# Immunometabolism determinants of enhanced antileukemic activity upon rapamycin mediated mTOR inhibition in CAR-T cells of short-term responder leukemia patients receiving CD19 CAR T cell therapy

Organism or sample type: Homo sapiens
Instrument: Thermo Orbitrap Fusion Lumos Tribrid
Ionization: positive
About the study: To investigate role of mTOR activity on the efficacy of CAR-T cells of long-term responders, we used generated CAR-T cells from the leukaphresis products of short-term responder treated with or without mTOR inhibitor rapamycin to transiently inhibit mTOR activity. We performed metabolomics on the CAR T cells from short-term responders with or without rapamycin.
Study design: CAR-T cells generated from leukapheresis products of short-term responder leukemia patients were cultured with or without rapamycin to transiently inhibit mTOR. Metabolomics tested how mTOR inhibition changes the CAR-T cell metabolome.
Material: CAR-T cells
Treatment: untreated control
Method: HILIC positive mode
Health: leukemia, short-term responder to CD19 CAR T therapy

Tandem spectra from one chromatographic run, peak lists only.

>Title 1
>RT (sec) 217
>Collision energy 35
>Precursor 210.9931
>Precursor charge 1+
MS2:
43.001=349;
43.018=999;
55.043=327;
55.054=705;
57.070=387;
69.070=367;
81.045=358;
81.070=742;
83.018=330;
95.060=410;
95.085=647;
109.101=385;
146.967=330;
151.112=337

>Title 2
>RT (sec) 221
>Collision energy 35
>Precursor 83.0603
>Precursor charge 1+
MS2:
42.034=999

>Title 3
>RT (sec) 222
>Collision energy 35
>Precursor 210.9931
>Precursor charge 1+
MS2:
43.018=999;
55.054=646;
57.070=382;
59.049=475;
67.054=556;
79.054=396;
81.045=480;
81.070=348;
86.945=562;
95.085=880;
98.124=350;
99.941=385;
105.069=477;
169.071=569

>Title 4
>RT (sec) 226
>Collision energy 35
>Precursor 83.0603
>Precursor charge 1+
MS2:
42.034=999

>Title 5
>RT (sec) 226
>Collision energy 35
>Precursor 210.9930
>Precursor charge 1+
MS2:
43.018=999;
55.054=393;
57.006=296;
67.054=660;
81.044=580;
81.070=702;
86.945=314;
95.085=574;
107.085=492;
109.065=353;
123.066=586;
126.909=328;
169.071=747;
193.133=296

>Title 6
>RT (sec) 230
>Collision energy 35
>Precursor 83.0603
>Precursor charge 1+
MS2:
42.034=999

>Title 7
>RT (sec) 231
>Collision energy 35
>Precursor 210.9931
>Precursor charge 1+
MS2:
43.018=999;
55.054=672;
57.070=530;
59.060=395;
67.054=567;
78.950=344;
81.070=401;
95.060=437;
95.085=707;
159.178=364;
169.072=528;
190.024=373

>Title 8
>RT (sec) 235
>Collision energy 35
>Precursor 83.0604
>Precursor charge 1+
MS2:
42.034=999

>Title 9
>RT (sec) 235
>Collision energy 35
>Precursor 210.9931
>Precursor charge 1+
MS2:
43.018=999;
55.054=477;
58.058=289;
64.997=297;
67.054=411;
81.045=625;
81.070=475;
82.050=394;
82.052=332;
83.049=280;
83.085=330;
95.086=615;
116.961=274;
168.137=283

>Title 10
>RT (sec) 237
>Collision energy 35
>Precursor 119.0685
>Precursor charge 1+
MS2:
65.038=105;
87.100=72;
91.054=305;
92.057=887;
119.068=999

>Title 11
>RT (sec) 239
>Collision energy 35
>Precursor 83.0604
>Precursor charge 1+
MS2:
42.034=999

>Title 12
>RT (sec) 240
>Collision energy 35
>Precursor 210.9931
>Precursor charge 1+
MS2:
41.038=316;
43.018=999;
55.054=557;
59.049=407;
59.945=355;
67.054=506;
81.045=433;
81.070=537;
84.014=306;
95.086=616;
97.065=333;
105.034=425;
169.071=390;
177.846=316

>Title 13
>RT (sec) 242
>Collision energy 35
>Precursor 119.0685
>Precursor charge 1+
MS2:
87.100=61;
91.054=327;
92.057=888;
119.068=999

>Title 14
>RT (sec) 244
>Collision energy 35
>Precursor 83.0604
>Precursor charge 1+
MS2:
42.034=999

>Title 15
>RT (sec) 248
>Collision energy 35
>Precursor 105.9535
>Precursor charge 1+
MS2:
42.034=410;
44.049=595;
45.033=631;
65.038=277;
70.065=999;
88.075=962

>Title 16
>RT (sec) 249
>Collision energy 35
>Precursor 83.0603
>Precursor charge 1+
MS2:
42.034=999

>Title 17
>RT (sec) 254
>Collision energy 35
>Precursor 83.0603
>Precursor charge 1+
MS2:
42.034=999

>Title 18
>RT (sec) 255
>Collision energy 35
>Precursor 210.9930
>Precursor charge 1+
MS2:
43.018=999;
45.903=436;
55.054=634;
57.070=605;
67.054=573;
81.070=666;
95.085=502;
107.086=456;
130.919=475;
169.072=531;
193.133=679

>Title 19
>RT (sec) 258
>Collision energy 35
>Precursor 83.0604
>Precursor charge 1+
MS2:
42.034=999

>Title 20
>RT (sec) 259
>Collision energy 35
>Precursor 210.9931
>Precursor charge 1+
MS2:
43.018=843;
44.045=466;
55.054=999;
55.986=398;
59.049=481;
67.054=648;
72.952=480;
81.045=565;
81.070=899;
91.054=579;
95.085=718;
112.937=465;
159.025=422

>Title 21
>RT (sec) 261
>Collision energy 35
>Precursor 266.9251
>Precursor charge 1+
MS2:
48.030=325;
55.054=383;
57.070=584;
62.929=999;
67.054=429;
81.070=586;
87.044=376;
98.984=975;
123.080=480;
163.894=374;
185.138=357;
220.892=528;
243.909=396;
257.233=308

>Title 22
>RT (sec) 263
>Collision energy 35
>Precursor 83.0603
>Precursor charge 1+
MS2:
42.034=999

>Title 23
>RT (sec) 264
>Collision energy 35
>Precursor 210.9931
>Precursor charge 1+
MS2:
43.018=999;
55.054=354;
67.054=600;
81.070=758;
87.941=288;
95.049=330;
95.085=513;
173.132=284;
192.873=357

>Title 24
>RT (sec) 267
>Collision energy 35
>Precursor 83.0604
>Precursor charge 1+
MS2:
42.034=999

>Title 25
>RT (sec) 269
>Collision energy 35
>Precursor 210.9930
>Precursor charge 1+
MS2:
43.018=999;
55.054=527;
81.044=837;
81.070=899;
83.048=508;
93.070=742;
109.961=584;
110.009=483;
134.139=486;
182.847=556;
207.815=526

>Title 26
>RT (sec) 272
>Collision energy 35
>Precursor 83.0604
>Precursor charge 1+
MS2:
42.034=999

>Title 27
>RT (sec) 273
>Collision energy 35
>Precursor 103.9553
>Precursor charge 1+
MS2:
44.049=285;
58.065=759;
59.068=996;
74.096=383;
75.100=999

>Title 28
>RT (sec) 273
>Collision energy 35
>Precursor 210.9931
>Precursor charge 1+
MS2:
41.933=316;
43.018=999;
55.054=681;
57.070=590;
67.054=482;
81.070=486;
95.085=638;
107.085=371;
151.111=377

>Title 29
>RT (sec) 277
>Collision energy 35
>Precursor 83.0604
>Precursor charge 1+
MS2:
42.034=999

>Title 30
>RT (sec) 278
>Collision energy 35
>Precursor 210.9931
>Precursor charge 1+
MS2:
43.018=999;
55.054=673;
59.049=397;
81.045=489;
81.070=575;
86.945=473;
95.060=553;
117.020=472;
193.133=469

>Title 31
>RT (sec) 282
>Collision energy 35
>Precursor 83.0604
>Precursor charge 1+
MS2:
42.034=999

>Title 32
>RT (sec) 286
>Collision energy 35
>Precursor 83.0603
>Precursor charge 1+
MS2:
42.034=999

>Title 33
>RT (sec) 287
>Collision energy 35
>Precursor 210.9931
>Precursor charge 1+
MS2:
43.018=999;
55.054=388;
69.070=428;
79.093=353;
81.045=417;
81.070=746;
95.086=460;
109.065=333;
151.123=367;
193.134=399

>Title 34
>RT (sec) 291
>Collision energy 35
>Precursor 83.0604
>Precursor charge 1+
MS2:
42.034=999

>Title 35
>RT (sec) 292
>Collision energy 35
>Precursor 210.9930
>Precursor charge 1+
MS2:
43.018=999;
55.054=548;
59.060=381;
60.951=323;
67.054=395;
81.044=324;
81.070=391;
95.085=503;
114.027=300;
114.055=287;
177.865=311;
193.133=370;
200.111=329

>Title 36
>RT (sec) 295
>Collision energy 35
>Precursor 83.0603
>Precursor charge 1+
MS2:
42.034=999

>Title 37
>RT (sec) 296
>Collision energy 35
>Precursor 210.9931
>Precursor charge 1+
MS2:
43.018=999;
59.060=594;
67.054=550;
79.054=466;
81.061=350;
81.070=491;
82.052=564;
90.959=343;
93.070=440;
95.060=358;
95.085=477;
127.059=461;
129.916=369

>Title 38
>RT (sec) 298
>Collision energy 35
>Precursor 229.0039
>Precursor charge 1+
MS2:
43.018=413;
55.054=518;
57.070=508;
60.044=999;
67.054=513;
81.070=561;
83.085=352;
95.085=995;
96.088=394;
109.101=490;
127.956=537;
145.966=852;
164.941=364;
187.977=494

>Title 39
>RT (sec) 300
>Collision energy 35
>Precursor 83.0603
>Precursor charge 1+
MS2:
42.034=999

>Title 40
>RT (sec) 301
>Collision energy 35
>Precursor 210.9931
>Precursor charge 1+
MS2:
43.018=968;
55.054=477;
57.070=505;
59.060=636;
67.054=546;
81.044=999;
81.070=792;
93.070=555;
95.085=893;
107.086=574;
111.907=486;
157.073=566;
163.068=508

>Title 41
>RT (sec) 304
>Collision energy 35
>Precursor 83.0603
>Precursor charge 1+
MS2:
42.034=999

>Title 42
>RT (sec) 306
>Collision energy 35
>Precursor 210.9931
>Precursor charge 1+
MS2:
43.018=999;
45.010=294;
55.054=365;
57.070=310;
57.940=310;
57.990=344;
59.060=429;
69.070=307;
81.044=370;
81.070=340;
82.052=369;
95.060=557;
109.064=339;
160.171=355

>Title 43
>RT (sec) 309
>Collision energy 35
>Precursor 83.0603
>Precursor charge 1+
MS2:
42.034=999

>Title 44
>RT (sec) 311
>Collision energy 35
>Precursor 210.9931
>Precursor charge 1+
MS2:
43.018=744;
55.054=999;
67.054=858;
81.070=590;
95.060=901;
169.200=605

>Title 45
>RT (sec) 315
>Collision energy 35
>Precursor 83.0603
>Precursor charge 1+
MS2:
42.034=999

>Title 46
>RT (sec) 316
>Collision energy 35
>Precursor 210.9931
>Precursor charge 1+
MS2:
41.038=505;
43.018=900;
55.054=791;
59.060=999;
59.960=434;
60.064=459;
67.054=731;
70.065=459;
70.091=493;
81.070=569;
93.070=528;
151.122=576

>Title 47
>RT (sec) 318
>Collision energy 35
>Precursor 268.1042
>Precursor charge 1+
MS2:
136.062=999

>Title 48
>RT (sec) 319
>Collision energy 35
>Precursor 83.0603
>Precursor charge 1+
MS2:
42.034=999

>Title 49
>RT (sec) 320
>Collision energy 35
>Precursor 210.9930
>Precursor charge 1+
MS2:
41.044=344;
42.038=312;
43.018=999;
44.049=339;
65.036=335;
67.054=344;
72.892=314;
81.070=613;
93.070=410;
95.060=530;
95.086=359;
139.150=327;
154.816=330;
163.885=374

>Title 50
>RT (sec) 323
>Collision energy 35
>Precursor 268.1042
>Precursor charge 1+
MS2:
136.062=999

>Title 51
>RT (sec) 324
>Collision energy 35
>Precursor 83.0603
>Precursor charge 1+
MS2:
42.034=999

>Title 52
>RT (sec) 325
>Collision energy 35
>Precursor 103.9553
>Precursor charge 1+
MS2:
58.065=996;
59.068=855;
73.084=456;
74.096=589;
75.100=999

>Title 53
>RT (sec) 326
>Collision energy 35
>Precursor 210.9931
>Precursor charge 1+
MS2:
43.018=999;
46.918=470;
55.054=606;
59.060=460;
81.070=813;
93.009=467;
98.127=473;
131.910=461;
137.879=441;
207.038=466

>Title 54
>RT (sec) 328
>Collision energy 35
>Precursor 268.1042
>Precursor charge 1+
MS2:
136.062=999

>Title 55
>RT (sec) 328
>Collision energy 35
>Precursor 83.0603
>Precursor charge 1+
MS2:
42.034=999

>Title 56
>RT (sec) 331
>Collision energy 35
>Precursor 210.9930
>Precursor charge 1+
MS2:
41.981=521;
43.018=602;
46.074=453;
48.906=439;
55.054=999;
61.053=537;
81.044=654;
93.057=564;
93.070=686;
100.067=522;
158.191=506;
201.234=610

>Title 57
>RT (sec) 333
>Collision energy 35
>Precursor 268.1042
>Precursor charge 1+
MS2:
136.062=999

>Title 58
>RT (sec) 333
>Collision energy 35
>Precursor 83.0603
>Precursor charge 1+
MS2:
42.034=999

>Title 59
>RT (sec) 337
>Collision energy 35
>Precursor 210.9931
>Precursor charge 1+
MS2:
43.018=999;
55.054=549;
57.070=498;
75.971=446;
81.070=723;
93.070=469;
95.085=552;
132.074=434;
201.067=461

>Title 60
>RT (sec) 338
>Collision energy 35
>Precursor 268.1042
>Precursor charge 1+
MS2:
136.061=999

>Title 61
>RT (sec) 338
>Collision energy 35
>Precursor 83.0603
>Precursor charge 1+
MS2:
42.034=999

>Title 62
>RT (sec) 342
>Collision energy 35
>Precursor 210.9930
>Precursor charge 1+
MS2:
42.035=404;
43.018=999;
55.054=815;
59.060=557;
69.070=496;
81.070=521;
84.976=433;
92.107=416;
95.085=719;
112.920=507;
131.087=512;
168.954=439;
204.144=487

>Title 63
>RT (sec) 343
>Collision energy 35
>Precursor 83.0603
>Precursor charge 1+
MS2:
42.034=999

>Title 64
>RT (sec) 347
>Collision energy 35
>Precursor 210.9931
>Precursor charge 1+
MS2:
43.018=999;
55.054=607;
59.049=382;
61.899=342;
67.080=370;
81.070=528;
86.869=427;
93.070=517

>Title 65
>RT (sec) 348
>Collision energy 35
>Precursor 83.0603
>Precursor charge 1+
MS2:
42.034=999

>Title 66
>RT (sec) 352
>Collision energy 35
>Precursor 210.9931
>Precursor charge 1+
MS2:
43.018=999;
55.054=829;
57.070=563;
59.060=982;
64.984=535;
80.980=480;
81.069=651;
91.054=621;
91.955=543

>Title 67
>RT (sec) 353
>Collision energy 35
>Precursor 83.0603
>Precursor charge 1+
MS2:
42.034=999

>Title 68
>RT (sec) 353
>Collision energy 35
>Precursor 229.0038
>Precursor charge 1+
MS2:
43.018=522;
43.054=427;
44.997=344;
55.054=444;
57.070=344;
60.044=999;
67.054=861;
81.070=527;
83.085=451;
95.085=702;
109.101=660;
110.850=320;
145.966=893;
168.804=327

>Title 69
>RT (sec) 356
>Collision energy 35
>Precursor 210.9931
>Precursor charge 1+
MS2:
41.019=366;
43.018=999;
59.060=659;
80.948=426;
81.070=887;
95.085=741;
118.137=461;
193.134=422

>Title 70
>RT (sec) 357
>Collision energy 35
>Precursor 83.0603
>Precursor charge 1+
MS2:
42.034=999

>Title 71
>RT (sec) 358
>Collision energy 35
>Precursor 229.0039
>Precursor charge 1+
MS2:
43.018=526;
46.043=280;
55.054=401;
57.070=456;
60.044=999;
67.054=489;
81.070=583;
95.085=715;
109.101=424;
127.956=396;
145.966=711;
185.789=278;
187.978=347

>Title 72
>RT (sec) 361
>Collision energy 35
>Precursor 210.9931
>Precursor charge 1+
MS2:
43.018=999;
52.983=482;
55.054=834;
59.060=704;
67.054=600;
81.070=702;
86.945=510;
95.060=500;
95.086=934;
125.939=502;
184.067=497;
193.132=636;
203.028=462

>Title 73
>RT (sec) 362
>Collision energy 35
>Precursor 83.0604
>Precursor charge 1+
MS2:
42.034=999

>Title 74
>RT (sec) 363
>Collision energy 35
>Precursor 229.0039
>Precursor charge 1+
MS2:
43.018=438;
55.054=611;
57.070=283;
60.044=999;
67.054=346;
71.085=372;
81.070=376;
85.945=317;
95.085=659;
109.101=479;
128.956=328;
145.966=639;
146.967=370;
163.977=295

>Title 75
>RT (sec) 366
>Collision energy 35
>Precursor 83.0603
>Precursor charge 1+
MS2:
42.034=999

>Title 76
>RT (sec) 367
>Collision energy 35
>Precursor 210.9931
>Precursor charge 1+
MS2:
43.018=999;
55.054=363;
59.060=355;
64.985=316;
69.070=298;
95.085=429;
151.123=322

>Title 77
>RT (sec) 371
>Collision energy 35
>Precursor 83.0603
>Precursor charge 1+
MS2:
42.034=999

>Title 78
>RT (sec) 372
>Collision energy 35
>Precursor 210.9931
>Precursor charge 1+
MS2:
43.018=999;
44.031=340;
55.054=478;
57.070=471;
59.060=753;
67.917=348;
81.070=520;
95.085=725;
111.080=445;
119.086=488;
135.075=385;
151.123=496;
152.126=459;
202.815=340

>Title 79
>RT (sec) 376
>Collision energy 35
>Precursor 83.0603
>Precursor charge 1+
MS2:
42.034=999

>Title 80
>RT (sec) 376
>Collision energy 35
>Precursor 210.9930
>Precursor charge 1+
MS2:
43.018=999;
55.054=431;
59.060=546;
67.054=506;
81.045=471;
81.070=467;
91.054=607;
95.085=597;
118.145=428;
140.028=447;
151.122=469;
155.013=393;
155.936=374;
193.133=649

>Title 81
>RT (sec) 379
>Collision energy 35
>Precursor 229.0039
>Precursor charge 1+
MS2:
43.018=679;
55.054=501;
57.070=386;
60.044=999;
67.054=526;
81.070=594;
95.085=864;
109.101=453;
145.966=705;
163.977=501;
164.940=390;
187.977=393;
205.988=779;
206.990=412

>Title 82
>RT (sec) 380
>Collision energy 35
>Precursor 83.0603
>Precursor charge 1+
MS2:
42.034=999

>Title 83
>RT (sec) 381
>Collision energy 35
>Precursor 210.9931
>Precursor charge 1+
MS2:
43.018=999;
57.070=422;
59.060=600;
59.907=369;
67.040=339;
67.054=389;
68.975=329;
73.078=309;
81.070=329;
82.897=310;
93.070=401;
95.060=414;
95.085=559;
199.946=408

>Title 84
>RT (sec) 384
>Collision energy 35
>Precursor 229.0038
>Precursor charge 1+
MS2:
43.018=581;
55.054=337;
60.044=999;
67.054=679;
69.070=385;
81.070=515;
83.085=448;
93.069=319;
95.085=790;
109.101=306;
145.966=556;
163.977=542;
164.977=314;
205.987=846

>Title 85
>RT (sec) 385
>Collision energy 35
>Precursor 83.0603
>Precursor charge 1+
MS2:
42.034=999

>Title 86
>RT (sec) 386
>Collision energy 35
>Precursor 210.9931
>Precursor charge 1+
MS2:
43.018=944;
55.054=851;
58.068=445;
59.060=720;
67.054=646;
72.993=448;
81.045=501;
81.070=598;
82.052=737;
93.070=515;
95.085=999;
96.080=439;
123.080=465;
175.891=553

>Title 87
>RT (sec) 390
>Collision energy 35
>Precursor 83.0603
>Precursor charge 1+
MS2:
42.034=999

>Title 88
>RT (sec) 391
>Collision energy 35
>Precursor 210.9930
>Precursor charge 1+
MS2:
43.018=999;
55.054=960;
67.054=599;
69.070=565;
79.054=382;
81.070=409;
95.060=542;
95.085=626;
97.039=416;
107.085=377;
108.111=402;
109.065=448;
151.123=612;
199.071=422

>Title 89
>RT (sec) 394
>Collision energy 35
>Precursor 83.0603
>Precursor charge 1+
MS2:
42.034=999

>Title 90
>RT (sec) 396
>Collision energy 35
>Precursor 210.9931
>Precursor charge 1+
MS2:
43.018=999;
55.054=405;
57.070=405;
81.045=518;
81.070=502;
86.945=373;
88.112=385;
93.069=350;
95.060=765;
95.085=428;
103.116=342;
126.837=377;
134.973=397;
182.810=310

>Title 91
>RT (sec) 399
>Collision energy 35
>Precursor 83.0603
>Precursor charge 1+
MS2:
42.034=999
